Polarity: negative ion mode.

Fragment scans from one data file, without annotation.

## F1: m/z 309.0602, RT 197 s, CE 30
115.001 26
133.011 100
134.034 86
193.048 97

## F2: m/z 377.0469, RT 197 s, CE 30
134.034 54
193.048 100

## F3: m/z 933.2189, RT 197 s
623.162 100
624.163 29
625.162 5
933.221 3

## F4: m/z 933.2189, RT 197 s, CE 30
96.857 100
96.864 90

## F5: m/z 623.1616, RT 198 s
623.162 100
623.245 1

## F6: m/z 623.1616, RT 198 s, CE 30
315.049 100
623.159 46

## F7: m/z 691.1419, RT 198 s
623.162 100
624.163 29
625.162 5
691.142 2

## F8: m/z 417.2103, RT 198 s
417.211 100

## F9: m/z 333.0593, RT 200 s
333.059 100

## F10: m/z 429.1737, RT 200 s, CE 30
59.012 77
223.131 100

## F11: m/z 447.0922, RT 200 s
429.174 7
430.176 1
447.092 100

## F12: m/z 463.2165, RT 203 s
463.216 100

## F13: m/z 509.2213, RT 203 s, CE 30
209.116 100

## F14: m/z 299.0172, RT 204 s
297.017 2
299.018 100

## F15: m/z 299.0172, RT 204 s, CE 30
271.023 53
299.018 100

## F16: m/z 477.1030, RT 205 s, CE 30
96.861 70
477.103 100

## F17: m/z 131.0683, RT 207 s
131.068 100

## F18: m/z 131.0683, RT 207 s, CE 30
85.063 100
131.069 32

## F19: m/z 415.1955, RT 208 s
405.166 1
415.195 100

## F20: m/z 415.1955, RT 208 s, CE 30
72.198 79
96.862 100

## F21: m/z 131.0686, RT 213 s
131.069 100

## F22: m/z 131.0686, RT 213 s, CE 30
85.063 100
131.068 36

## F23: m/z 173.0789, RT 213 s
131.069 100
132.071 4
173.079 44

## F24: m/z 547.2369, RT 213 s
131.069 100
132.071 4
547.238 70

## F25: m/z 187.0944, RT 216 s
187.095 100

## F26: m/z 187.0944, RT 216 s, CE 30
97.063 10
125.094 100
187.094 40

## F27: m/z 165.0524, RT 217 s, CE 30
72.991 14
119.047 13
147.042 100
165.052 27

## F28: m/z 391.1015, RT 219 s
391.102 100

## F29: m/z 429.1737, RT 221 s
429.174 100

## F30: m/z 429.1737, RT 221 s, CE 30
267.121 100

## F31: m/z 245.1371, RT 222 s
245.137 100

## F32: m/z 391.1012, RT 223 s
389.085 12
391.101 100

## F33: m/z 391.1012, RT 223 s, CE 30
133.011 100

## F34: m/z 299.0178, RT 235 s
299.018 100

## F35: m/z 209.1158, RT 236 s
209.116 100

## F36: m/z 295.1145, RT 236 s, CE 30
209.117 100

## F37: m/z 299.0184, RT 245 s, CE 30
271.023 59
299.018 100

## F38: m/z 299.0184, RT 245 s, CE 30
271.022 56
299.018 100

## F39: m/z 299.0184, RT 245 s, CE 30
271.023 60
299.018 100

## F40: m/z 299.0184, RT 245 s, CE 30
271.022 88
299.018 100

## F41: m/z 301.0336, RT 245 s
299.019 54
301.034 100

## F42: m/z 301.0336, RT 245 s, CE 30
151.001 56
301.033 100

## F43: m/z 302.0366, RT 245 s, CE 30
72.938 58
96.862 67
152.004 43
302.035 100

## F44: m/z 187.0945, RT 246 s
145.084 100
146.087 5
187.095 52

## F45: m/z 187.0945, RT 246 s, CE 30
59.012 43
99.079 17
127.073 9
145.084 100

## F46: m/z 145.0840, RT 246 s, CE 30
99.079 100
115.918 39
145.084 37

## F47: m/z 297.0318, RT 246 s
294.037 6
295.044 15
297.032 100

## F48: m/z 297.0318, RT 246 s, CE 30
96.860 100

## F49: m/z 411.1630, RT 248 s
411.163 100

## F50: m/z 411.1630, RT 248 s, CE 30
205.120 100

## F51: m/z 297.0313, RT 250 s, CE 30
71.012 97
133.012 100
271.023 89

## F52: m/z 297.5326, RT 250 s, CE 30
71.011 75
115.000 33
133.011 100
135.043 18
178.024 12
179.032 18
255.027 9
271.022 74

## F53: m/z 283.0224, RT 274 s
281.022 2
283.023 100

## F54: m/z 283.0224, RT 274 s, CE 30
255.027 58
283.023 100

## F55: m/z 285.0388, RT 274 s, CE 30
285.038 100

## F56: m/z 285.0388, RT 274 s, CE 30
96.860 7
285.038 100

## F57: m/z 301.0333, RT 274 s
301.033 100

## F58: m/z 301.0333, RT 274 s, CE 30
151.001 48
301.033 100

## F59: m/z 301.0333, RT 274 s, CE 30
72.919 50
96.859 80
301.033 100

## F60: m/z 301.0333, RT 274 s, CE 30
151.000 82
301.033 100

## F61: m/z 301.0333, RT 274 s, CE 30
301.033 100

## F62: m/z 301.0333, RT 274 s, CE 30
301.032 100

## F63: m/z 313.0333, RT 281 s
313.034 100

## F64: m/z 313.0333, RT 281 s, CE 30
242.019 27
270.015 29
313.033 100

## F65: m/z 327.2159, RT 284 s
327.216 100

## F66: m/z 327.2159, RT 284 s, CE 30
96.861 34
171.100 30
327.213 100

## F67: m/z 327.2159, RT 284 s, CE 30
242.984 57
327.217 100

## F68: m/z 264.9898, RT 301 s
247.016 3
249.014 5
253.008 4
255.004 10
257.002 5
258.999 8
260.995 15
262.992 7
264.990 100

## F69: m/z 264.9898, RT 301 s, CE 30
68.993 59
112.983 100

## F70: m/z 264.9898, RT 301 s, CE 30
68.993 49
112.983 100

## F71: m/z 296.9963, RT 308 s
183.100 58
184.103 5
281.022 4
283.022 5
285.015 7
287.011 24
288.015 2
289.008 10
291.006 11
293.003 8
294.999 8
296.996 100

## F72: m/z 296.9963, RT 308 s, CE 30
68.993 55
112.983 100

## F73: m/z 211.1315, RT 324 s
211.131 100

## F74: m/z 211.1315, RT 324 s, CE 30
96.858 6
170.984 9
183.137 16
211.131 100
